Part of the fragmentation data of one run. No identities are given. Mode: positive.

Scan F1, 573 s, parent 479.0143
33-100%: 88.113
8-33%: 89.118

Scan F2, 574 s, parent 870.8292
33-100%: 480.548
8-33%: 592.635

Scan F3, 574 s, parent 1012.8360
33-100%: 1012.847
8-33%: 427.309,594.582,612.595
0-8%: 313.274,401.289,551.492,577.515,640.629,994.847

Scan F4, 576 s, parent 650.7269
33-100%: 592.637
8-33%: 59.064

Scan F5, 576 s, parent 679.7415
33-100%: 592.637
8-33%: 88.114,679.741

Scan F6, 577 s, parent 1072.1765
33-100%: 480.549,1072.172

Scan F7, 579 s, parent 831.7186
33-100%: 690.642
8-33%: 184.073,339.289,340.297,394.414,440.477,441.486,480.553,689.631,730.656

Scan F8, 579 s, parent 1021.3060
33-100%: 1002.839,1002.887,1003.889,1021.293,1021.320
8-33%: 558.555,576.580,602.573,604.593,620.594

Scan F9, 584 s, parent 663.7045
33-100%: 495.265,551.324,607.389,663.711
8-33%: 383.138,439.203,576.605
0-8%: 327.078

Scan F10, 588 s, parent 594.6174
33-100%: 594.619
8-33%: 548.609,576.605
0-8%: 254.284,268.293,282.321,296.292,310.347

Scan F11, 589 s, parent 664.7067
33-100%: 496.267,552.335,606.655,608.393,664.704
8-33%: 440.201,495.258,551.327,646.614,647.652

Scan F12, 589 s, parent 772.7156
33-100%: 494.564

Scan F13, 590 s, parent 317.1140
33-100%: 317.118
8-33%: 256.963
0-8%: 59.059,98.974,157.085,257.963,298.899,300.250

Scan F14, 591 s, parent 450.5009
33-100%: 450.500
8-33%: 59.064
0-8%: 60.067,60.083,69.075,149.020,340.393,340.412,390.044,391.295

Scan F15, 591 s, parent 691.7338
33-100%: 413.266
8-33%: 301.141,691.736
0-8%: 604.637

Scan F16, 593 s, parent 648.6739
33-100%: 264.270,630.617
8-33%: 588.605
0-8%: 252.268,282.280,590.628,612.606

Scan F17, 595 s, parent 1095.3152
33-100%: 1076.928,1095.320
8-33%: 650.617,667.626,668.646,1078.886,1078.922,1078.957
0-8%: 1060.871,1077.946

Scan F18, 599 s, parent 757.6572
33-100%: 757.661
0-8%: 508.577,508.592,509.595,577.571,698.470,739.632,740.553

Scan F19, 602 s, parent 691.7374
33-100%: 413.266,604.636,691.743
8-33%: 301.142
0-8%: 88.115,576.629

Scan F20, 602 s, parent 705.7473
33-100%: 604.629,705.758
8-33%: 102.129,508.581,509.578
0-8%: 420.260,576.622,587.611,618.630,632.676

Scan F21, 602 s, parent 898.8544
33-100%: 508.580
8-33%: 599.494,600.502,601.510,603.523,881.746
0-8%: 598.494,602.523

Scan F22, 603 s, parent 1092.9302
33-100%: 1074.920,1092.930
8-33%: 630.613,648.623
0-8%: 264.268

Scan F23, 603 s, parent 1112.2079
33-100%: 508.581,1076.935,1094.945,1112.204
8-33%: 630.614,1076.892
0-8%: 649.637,650.631,668.656,1074.899

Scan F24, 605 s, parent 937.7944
33-100%: 937.790
8-33%: 852.711
0-8%: 59.063,549.494,825.673,825.695,877.662,878.630,902.820,920.741

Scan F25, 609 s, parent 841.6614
33-100%: 841.655
0-8%: 184.073,656.591,700.567,781.475,781.495,783.549,783.595,783.626,823.678

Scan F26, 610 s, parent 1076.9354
33-100%: 1058.925,1076.933
8-33%: 632.630
0-8%: 264.267,427.303,614.620,630.615,650.642

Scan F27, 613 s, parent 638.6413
33-100%: 638.642
8-33%: 281.284,323.333,620.617,620.637
0-8%: 263.270,282.313,351.355,550.589,578.595

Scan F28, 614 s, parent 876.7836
33-100%: 876.788
8-33%: 577.508,691.650
0-8%: 575.493,578.513,579.518,602.511,603.521,604.533,859.747

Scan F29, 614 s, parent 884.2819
33-100%: 884.279
8-33%: 578.821,579.821,580.831,611.866,612.875
0-8%: 580.794,581.844,610.879,611.896

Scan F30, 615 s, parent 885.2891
33-100%: 885.287
8-33%: 580.834,581.836,612.881
0-8%: 563.510,579.819,582.830,613.880,613.909,614.892

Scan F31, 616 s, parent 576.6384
33-100%: 576.644
8-33%: 326.381
0-8%: 149.023,150.023,270.330,279.155,280.157,281.166,298.349,559.563

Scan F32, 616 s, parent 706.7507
33-100%: 648.700,706.753
0-8%: 59.063,184.072,340.358,591.524,629.529,660.735,689.714

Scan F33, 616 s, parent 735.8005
33-100%: 648.698,735.806
0-8%: 88.113,184.076

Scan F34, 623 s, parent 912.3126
33-100%: 912.313
8-33%: 607.853,608.859,609.866,610.869,611.878,612.881
0-8%: 606.846,613.889

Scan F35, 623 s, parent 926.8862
33-100%: 536.611
8-33%: 926.878

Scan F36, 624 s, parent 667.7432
33-100%: 132.137,323.332,649.647,649.681
8-33%: 132.145,511.564,552.499,579.617,607.616,667.751

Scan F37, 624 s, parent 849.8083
33-100%: 550.489,575.501,576.505,578.520
8-33%: 549.486,551.501,552.505,577.518
0-8%: 604.535,832.747

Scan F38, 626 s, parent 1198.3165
33-100%: 536.610,919.350,920.295,920.356,1198.308
8-33%: 537.612,613.889,614.897
0-8%: 615.892,918.365

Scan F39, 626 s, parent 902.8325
33-100%: 602.521,603.526,604.537,605.540
8-33%: 601.517,885.778
0-8%: 629.544,867.769

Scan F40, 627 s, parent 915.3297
33-100%: 610.873,611.879,612.885,915.330
8-33%: 609.866,613.891
0-8%: 614.894

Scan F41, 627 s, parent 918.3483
33-100%: 613.890,918.349
8-33%: 612.885,614.898
0-8%: 611.888,615.897,915.411

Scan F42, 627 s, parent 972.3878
33-100%: 972.385
0-8%: 74.101,88.113,601.531,846.535,847.556,906.717,907.635,913.796,955.652

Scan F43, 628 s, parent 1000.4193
33-100%: 1000.428
8-33%: 651.535,655.561,983.795
0-8%: 100.113,102.127,655.589,918.254,918.285,918.315

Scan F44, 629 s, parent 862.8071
33-100%: 563.502,575.501,577.516,589.518
8-33%: 549.483,565.518,591.529,603.534
0-8%: 561.482,845.765

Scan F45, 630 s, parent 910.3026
33-100%: 910.300
8-33%: 605.840,606.844,607.849,608.848
0-8%: 609.863,610.867,611.887,612.879,905.775

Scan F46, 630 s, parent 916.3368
33-100%: 611.877,612.884,916.336
8-33%: 613.889
0-8%: 610.870,614.893

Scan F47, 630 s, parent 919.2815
33-100%: 613.889,614.893
0-8%: 612.879,615.894

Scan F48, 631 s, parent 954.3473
33-100%: 954.346
8-33%: 604.535,654.543
0-8%: 603.533,653.543,654.571,655.555,656.573,936.807,937.845

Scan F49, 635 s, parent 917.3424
33-100%: 612.887,917.348
8-33%: 613.890
0-8%: 611.880,614.896

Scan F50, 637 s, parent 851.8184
33-100%: 552.506,577.519,578.523
8-33%: 551.502
0-8%: 550.490,580.539

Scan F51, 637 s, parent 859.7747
33-100%: 859.766
8-33%: 577.511,603.525
0-8%: 184.072,575.510,576.468,578.508,579.540,603.561,841.861

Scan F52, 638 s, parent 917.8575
33-100%: 612.889,613.888
8-33%: 59.063,907.757
0-8%: 611.879,614.890,830.581,914.837

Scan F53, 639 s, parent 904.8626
33-100%: 603.530,604.538,605.541
8-33%: 602.521,606.551,607.552,887.793
0-8%: 601.517,630.552,631.557

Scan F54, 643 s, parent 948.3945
33-100%: 948.395
8-33%: 643.938,644.944
0-8%: 611.861,611.885,612.884,612.905,613.896,642.915,645.937

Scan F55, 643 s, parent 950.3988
33-100%: 645.944,950.403
8-33%: 613.886
0-8%: 614.895,643.935,644.941,646.963

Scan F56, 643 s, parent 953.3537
33-100%: 607.564,953.353
8-33%: 608.562,608.587,651.529,652.538
0-8%: 311.238,623.502,846.533,935.782

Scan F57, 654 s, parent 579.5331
33-100%: 579.532
8-33%: 301.141
0-8%: 253.253

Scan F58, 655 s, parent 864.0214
33-100%: 564.541,589.552,590.554
8-33%: 563.537,577.513,578.519,846.799
0-8%: 592.570

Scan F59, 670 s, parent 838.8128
33-100%: 565.553,838.815
8-33%: 537.523,551.501,579.532,593.583,761.501,821.790
0-8%: 773.540,791.549

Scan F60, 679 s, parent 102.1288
33-100%: 60.047,102.128
8-33%: 58.069,60.084
0-8%: 57.075,74.099

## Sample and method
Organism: Mus musculus
Strain: C57BL/6
Time: 16 weeks of age
Treatment: control diet
Material: dorsal root ganglia
Study: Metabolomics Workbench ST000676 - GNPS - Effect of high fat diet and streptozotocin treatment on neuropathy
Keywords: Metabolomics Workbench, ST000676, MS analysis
